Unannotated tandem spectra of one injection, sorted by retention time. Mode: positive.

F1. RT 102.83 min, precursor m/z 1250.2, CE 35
| m/z | rel. int. |
|---|---|
| 689.4 | 10 |
| 729.5 | 14 |
| 815.7 | 14 |
| 875.7 | 12 |
| 941.8 | 8 |
| 980.7 | 13 |
| 981.6 | 56 |
| 995.6 | 100 |
| 1036.3 | 12 |
| 1074.7 | 14 |
| 1147.3 | 13 |
| 1213.4 | 13 |
| 1217.9 | 10 |
| 1233.9 | 97 |

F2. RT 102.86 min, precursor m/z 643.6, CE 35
| m/z | rel. int. |
|---|---|
| 301.1 | 4 |
| 308.6 | 6 |
| 309.3 | 6 |
| 327.3 | 6 |
| 335.4 | 100 |
| 336.4 | 30 |
| 337.5 | 5 |
| 371.0 | 4 |
| 439.2 | 3 |
| 555.5 | 4 |
| 572.7 | 3 |
| 597.5 | 4 |
| 625.4 | 13 |
| 643.6 | 5 |

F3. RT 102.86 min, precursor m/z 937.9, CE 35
| m/z | rel. int. |
|---|---|
| 417.1 | 100 |
| 418.3 | 27 |
| 431.0 | 53 |
| 432.0 | 23 |
| 435.7 | 21 |
| 448.9 | 13 |
| 450.1 | 13 |
| 511.6 | 12 |
| 613.5 | 16 |
| 658.5 | 17 |
| 685.4 | 40 |
| 686.8 | 12 |
| 723.1 | 17 |
| 921.6 | 52 |

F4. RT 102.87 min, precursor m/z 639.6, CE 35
| m/z | rel. int. |
|---|---|
| 308.4 | 41 |
| 309.4 | 14 |
| 369.3 | 15 |
| 387.2 | 18 |
| 389.3 | 63 |
| 406.9 | 30 |
| 487.0 | 9 |
| 551.4 | 14 |
| 572.7 | 13 |
| 603.5 | 9 |
| 608.2 | 16 |
| 611.5 | 15 |
| 620.8 | 19 |
| 621.5 | 100 |

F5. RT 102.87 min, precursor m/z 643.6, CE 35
| m/z | rel. int. |
|---|---|
| 316.2 | 11 |
| 335.3 | 15 |
| 336.5 | 18 |
| 337.4 | 21 |
| 374.2 | 13 |
| 459.2 | 10 |
| 471.2 | 14 |
| 487.3 | 11 |
| 557.4 | 18 |
| 587.6 | 20 |
| 596.3 | 11 |
| 615.7 | 11 |
| 627.3 | 100 |
| 628.3 | 27 |

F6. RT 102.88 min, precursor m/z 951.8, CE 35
| m/z | rel. int. |
|---|---|
| 333.1 | 4 |
| 455.2 | 7 |
| 585.2 | 4 |
| 701.1 | 6 |
| 731.5 | 4 |
| 820.9 | 3 |
| 917.5 | 4 |
| 933.4 | 13 |
| 935.8 | 100 |
| 951.7 | 9 |

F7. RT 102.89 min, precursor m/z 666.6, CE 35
| m/z | rel. int. |
|---|---|
| 311.3 | 9 |
| 335.3 | 13 |
| 480.4 | 6 |
| 571.6 | 7 |
| 585.3 | 8 |
| 606.3 | 8 |
| 613.6 | 9 |
| 617.1 | 24 |
| 620.5 | 14 |
| 630.1 | 7 |
| 634.4 | 27 |
| 647.6 | 100 |
| 648.5 | 61 |
| 649.2 | 12 |

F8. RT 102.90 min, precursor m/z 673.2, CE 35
| m/z | rel. int. |
|---|---|
| 369.2 | 14 |
| 371.2 | 21 |
| 419.3 | 15 |
| 452.2 | 16 |
| 459.2 | 100 |
| 529.5 | 16 |
| 558.3 | 13 |
| 583.2 | 15 |
| 585.4 | 25 |
| 604.8 | 14 |
| 627.4 | 19 |
| 636.8 | 20 |
| 654.6 | 87 |
| 655.6 | 56 |

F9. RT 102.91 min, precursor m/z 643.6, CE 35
| m/z | rel. int. |
|---|---|
| 299.3 | 12 |
| 335.4 | 21 |
| 336.6 | 26 |
| 337.4 | 11 |
| 421.3 | 12 |
| 433.2 | 12 |
| 467.4 | 18 |
| 471.2 | 13 |
| 508.3 | 12 |
| 571.3 | 22 |
| 585.7 | 14 |
| 587.6 | 25 |
| 627.5 | 100 |
| 628.6 | 16 |

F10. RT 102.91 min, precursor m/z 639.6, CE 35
| m/z | rel. int. |
|---|---|
| 308.3 | 20 |
| 371.2 | 11 |
| 387.1 | 23 |
| 389.4 | 53 |
| 406.8 | 49 |
| 551.2 | 13 |
| 565.3 | 10 |
| 576.4 | 12 |
| 581.3 | 10 |
| 586.4 | 9 |
| 603.7 | 11 |
| 608.2 | 14 |
| 620.7 | 26 |
| 621.5 | 100 |

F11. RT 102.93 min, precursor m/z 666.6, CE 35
| m/z | rel. int. |
|---|---|
| 311.3 | 26 |
| 351.5 | 22 |
| 416.4 | 25 |
| 501.5 | 19 |
| 551.4 | 20 |
| 575.6 | 31 |
| 593.3 | 33 |
| 607.6 | 18 |
| 617.5 | 30 |
| 618.4 | 46 |
| 624.3 | 30 |
| 631.2 | 17 |
| 648.7 | 90 |
| 649.6 | 100 |

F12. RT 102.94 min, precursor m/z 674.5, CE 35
| m/z | rel. int. |
|---|---|
| 242.9 | 32 |
| 321.3 | 38 |
| 414.3 | 36 |
| 450.2 | 29 |
| 459.3 | 29 |
| 473.4 | 39 |
| 500.1 | 28 |
| 547.5 | 33 |
| 587.7 | 28 |
| 615.6 | 75 |
| 625.7 | 47 |
| 639.3 | 32 |
| 655.5 | 83 |
| 656.6 | 100 |

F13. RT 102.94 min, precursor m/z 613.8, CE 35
| m/z | rel. int. |
|---|---|
| 282.2 | 16 |
| 307.4 | 21 |
| 308.4 | 16 |
| 358.2 | 15 |
| 381.2 | 15 |
| 550.4 | 19 |
| 553.3 | 16 |
| 555.5 | 19 |
| 564.1 | 14 |
| 581.4 | 19 |
| 582.5 | 23 |
| 595.3 | 100 |
| 596.4 | 41 |
| 613.5 | 20 |

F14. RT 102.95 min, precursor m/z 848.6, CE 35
| m/z | rel. int. |
|---|---|
| 368.3 | 7 |
| 383.2 | 6 |
| 563.5 | 7 |
| 575.1 | 6 |
| 590.9 | 16 |
| 600.0 | 6 |
| 634.7 | 12 |
| 635.3 | 100 |
| 774.5 | 7 |
| 788.7 | 10 |
| 830.0 | 6 |
| 831.1 | 34 |
| 831.8 | 6 |
| 848.7 | 11 |

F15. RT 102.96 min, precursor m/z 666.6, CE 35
| m/z | rel. int. |
|---|---|
| 246.1 | 11 |
| 479.9 | 12 |
| 494.3 | 13 |
| 585.5 | 15 |
| 599.3 | 18 |
| 603.4 | 13 |
| 610.0 | 13 |
| 617.5 | 33 |
| 623.9 | 20 |
| 634.3 | 14 |
| 635.3 | 48 |
| 647.8 | 100 |
| 648.6 | 97 |
| 649.5 | 36 |

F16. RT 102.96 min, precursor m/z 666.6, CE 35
| m/z | rel. int. |
|---|---|
| 255.3 | 17 |
| 335.2 | 17 |
| 369.2 | 19 |
| 389.3 | 29 |
| 407.1 | 51 |
| 417.4 | 37 |
| 419.4 | 16 |
| 519.4 | 19 |
| 536.6 | 22 |
| 593.3 | 25 |
| 607.4 | 26 |
| 618.6 | 36 |
| 649.0 | 100 |
| 649.7 | 82 |

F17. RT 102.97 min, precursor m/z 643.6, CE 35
| m/z | rel. int. |
|---|---|
| 192.9 | 15 |
| 335.4 | 100 |
| 336.4 | 93 |
| 337.3 | 32 |
| 577.3 | 10 |
| 581.1 | 11 |
| 584.1 | 11 |
| 585.7 | 11 |
| 595.2 | 13 |
| 608.9 | 21 |
| 612.9 | 18 |
| 615.6 | 9 |
| 626.3 | 42 |
| 627.3 | 20 |

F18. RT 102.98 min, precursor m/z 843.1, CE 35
| m/z | rel. int. |
|---|---|
| 419.1 | 31 |
| 535.3 | 31 |
| 591.2 | 37 |
| 611.7 | 55 |
| 639.2 | 38 |
| 735.4 | 50 |
| 738.4 | 31 |
| 768.5 | 64 |
| 775.5 | 38 |
| 782.4 | 59 |
| 783.3 | 54 |
| 799.6 | 44 |
| 824.8 | 100 |
| 825.4 | 31 |

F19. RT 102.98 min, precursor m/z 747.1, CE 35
| m/z | rel. int. |
|---|---|
| 281.1 | 15 |
| 403.3 | 16 |
| 464.4 | 15 |
| 517.1 | 15 |
| 611.4 | 21 |
| 619.7 | 18 |
| 629.8 | 14 |
| 645.8 | 17 |
| 689.7 | 18 |
| 697.6 | 16 |
| 714.4 | 15 |
| 715.5 | 30 |
| 728.4 | 35 |
| 729.3 | 100 |

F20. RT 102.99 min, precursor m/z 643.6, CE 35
| m/z | rel. int. |
|---|---|
| 281.3 | 9 |
| 335.4 | 70 |
| 336.4 | 100 |
| 337.3 | 32 |
| 403.4 | 11 |
| 514.3 | 11 |
| 583.9 | 11 |
| 586.6 | 15 |
| 587.5 | 11 |
| 595.0 | 18 |
| 608.8 | 15 |
| 609.5 | 12 |
| 626.4 | 54 |
| 627.4 | 25 |

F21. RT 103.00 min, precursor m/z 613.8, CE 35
| m/z | rel. int. |
|---|---|
| 307.5 | 31 |
| 308.5 | 17 |
| 333.3 | 24 |
| 347.1 | 17 |
| 358.0 | 40 |
| 493.1 | 15 |
| 525.5 | 15 |
| 527.6 | 15 |
| 553.5 | 16 |
| 555.3 | 19 |
| 564.3 | 17 |
| 582.2 | 16 |
| 595.4 | 100 |
| 596.2 | 43 |

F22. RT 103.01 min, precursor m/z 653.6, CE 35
| m/z | rel. int. |
|---|---|
| 200.8 | 23 |
| 215.1 | 16 |
| 334.7 | 13 |
| 355.0 | 29 |
| 356.1 | 18 |
| 383.2 | 15 |
| 384.3 | 32 |
| 385.3 | 19 |
| 402.0 | 27 |
| 597.4 | 13 |
| 606.1 | 13 |
| 621.3 | 16 |
| 636.9 | 30 |
| 637.5 | 100 |

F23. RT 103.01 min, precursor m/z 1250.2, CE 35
| m/z | rel. int. |
|---|---|
| 549.6 | 9 |
| 665.4 | 8 |
| 729.5 | 23 |
| 741.3 | 22 |
| 762.7 | 8 |
| 770.0 | 8 |
| 937.6 | 9 |
| 963.8 | 11 |
| 981.6 | 46 |
| 995.2 | 19 |
| 995.9 | 20 |
| 1141.7 | 8 |
| 1185.1 | 10 |
| 1233.7 | 100 |

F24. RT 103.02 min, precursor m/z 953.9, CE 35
| m/z | rel. int. |
|---|---|
| 359.0 | 13 |
| 603.7 | 18 |
| 617.4 | 18 |
| 679.3 | 13 |
| 689.5 | 25 |
| 694.5 | 33 |
| 866.0 | 13 |
| 879.8 | 16 |
| 893.5 | 16 |
| 924.3 | 13 |
| 935.7 | 71 |
| 936.7 | 17 |
| 937.7 | 100 |
| 953.7 | 16 |

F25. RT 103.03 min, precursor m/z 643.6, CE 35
| m/z | rel. int. |
|---|---|
| 334.7 | 10 |
| 335.5 | 100 |
| 336.4 | 67 |
| 337.4 | 36 |
| 373.0 | 13 |
| 438.6 | 14 |
| 559.6 | 11 |
| 586.5 | 13 |
| 595.1 | 23 |
| 598.4 | 10 |
| 608.2 | 15 |
| 609.1 | 15 |
| 626.6 | 43 |
| 627.4 | 21 |

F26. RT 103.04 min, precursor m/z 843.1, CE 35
| m/z | rel. int. |
|---|---|
| 392.1 | 33 |
| 469.3 | 33 |
| 487.4 | 46 |
| 497.3 | 40 |
| 522.0 | 84 |
| 743.6 | 40 |
| 755.3 | 100 |
| 763.3 | 53 |
| 782.7 | 48 |
| 783.8 | 57 |
| 785.1 | 64 |
| 797.0 | 54 |
| 824.7 | 82 |
| 825.7 | 90 |

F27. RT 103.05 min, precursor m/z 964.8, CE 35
| m/z | rel. int. |
|---|---|
| 563.7 | 67 |
| 578.3 | 62 |
| 682.5 | 66 |
| 701.6 | 49 |
| 702.4 | 81 |
| 731.2 | 51 |
| 832.7 | 100 |
| 855.3 | 75 |
| 864.5 | 83 |
| 894.9 | 73 |
| 900.0 | 59 |
| 904.4 | 99 |
| 946.7 | 51 |
| 947.5 | 68 |

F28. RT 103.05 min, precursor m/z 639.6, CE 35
| m/z | rel. int. |
|---|---|
| 308.4 | 18 |
| 327.3 | 21 |
| 331.4 | 25 |
| 369.5 | 45 |
| 387.3 | 16 |
| 388.8 | 19 |
| 389.4 | 69 |
| 406.7 | 46 |
| 421.2 | 20 |
| 563.3 | 15 |
| 576.5 | 15 |
| 579.3 | 17 |
| 608.5 | 27 |
| 621.4 | 100 |

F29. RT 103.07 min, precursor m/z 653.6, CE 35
| m/z | rel. int. |
|---|---|
| 201.1 | 32 |
| 204.9 | 12 |
| 215.1 | 22 |
| 327.1 | 13 |
| 355.2 | 27 |
| 369.1 | 15 |
| 383.3 | 100 |
| 389.4 | 12 |
| 401.1 | 49 |
| 407.1 | 11 |
| 565.0 | 11 |
| 603.5 | 11 |
| 634.7 | 38 |
| 635.5 | 43 |

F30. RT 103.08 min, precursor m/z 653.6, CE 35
| m/z | rel. int. |
|---|---|
| 200.9 | 27 |
| 215.1 | 29 |
| 327.3 | 14 |
| 355.2 | 47 |
| 356.2 | 16 |
| 371.2 | 14 |
| 383.2 | 100 |
| 384.3 | 56 |
| 389.1 | 24 |
| 401.2 | 24 |
| 587.4 | 15 |
| 591.4 | 13 |
| 605.5 | 14 |
| 636.3 | 41 |

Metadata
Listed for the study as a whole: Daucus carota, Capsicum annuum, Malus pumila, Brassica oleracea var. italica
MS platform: LTQ-FT (Thermo Fisher Scientific)
Run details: tissue: root; organism: Daucus carota; isolate: KDRI2022_SE62_KP004
Dataset: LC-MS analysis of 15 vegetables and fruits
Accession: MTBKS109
